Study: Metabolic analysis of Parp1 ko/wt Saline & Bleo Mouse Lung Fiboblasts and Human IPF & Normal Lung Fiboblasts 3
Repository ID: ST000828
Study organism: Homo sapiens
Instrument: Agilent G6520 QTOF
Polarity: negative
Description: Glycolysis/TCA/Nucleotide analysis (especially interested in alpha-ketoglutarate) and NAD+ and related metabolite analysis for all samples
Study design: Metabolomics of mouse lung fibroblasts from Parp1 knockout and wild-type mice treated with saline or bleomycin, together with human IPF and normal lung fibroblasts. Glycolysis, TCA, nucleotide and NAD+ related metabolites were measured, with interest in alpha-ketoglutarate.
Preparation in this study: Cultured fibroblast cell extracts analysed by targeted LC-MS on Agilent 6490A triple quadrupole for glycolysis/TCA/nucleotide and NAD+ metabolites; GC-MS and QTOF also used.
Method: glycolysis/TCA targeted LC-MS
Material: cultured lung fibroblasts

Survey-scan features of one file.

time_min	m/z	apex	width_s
0.29	305.248	1.4e3	5
0.31	996.011	2.8e5	7
0.31	1040.037	6.2e4	5
0.31	982.995	2.7e4	7
0.31	727.993	2.7e4	4
0.31	896.016	1.3e4	4
0.31	827.984	8.3e3	4
0.31	581.957	5.4e3	7
0.31	807.991	3.3e3	5
0.31	796.021	2.2e3	4
0.31	281.246	2.0e3	13
0.31	693.973	2.0e3	6
0.31	1046.006	1.9e3	8
0.31	1176.233	1.6e3	8
0.31	357.929	1.6e3	4
0.31	481.961	1.4e3	9
0.56	176.044	1.3e3	66
0.59	959.983	2.0e3	7
0.79	996.011	3.3e5	4
0.79	1040.037	8.3e4	4
0.79	982.994	3.8e4	4
0.79	727.992	2.8e4	4
0.79	896.014	1.3e4	4
0.79	827.986	8.9e3	4
0.79	581.957	5.9e3	4
0.79	256.236	2.7e3	67
0.79	1176.235	2.6e3	4
0.79	796.021	2.6e3	4
0.79	1008.003	2.0e3	4
0.79	1046.004	2.0e3	7
0.79	357.930	2.0e3	5
0.79	693.970	1.8e3	4
0.79	481.962	1.7e3	6
0.79	281.248	1.7e3	86
0.79	603.956	1.4e3	4
0.79	305.019	1.4e3	21
0.79	593.980	1.4e3	7
0.95	285.100	2.5e3	106
1.00	193.054	1.5e3	25
1.04	207.070	5.2e3	8
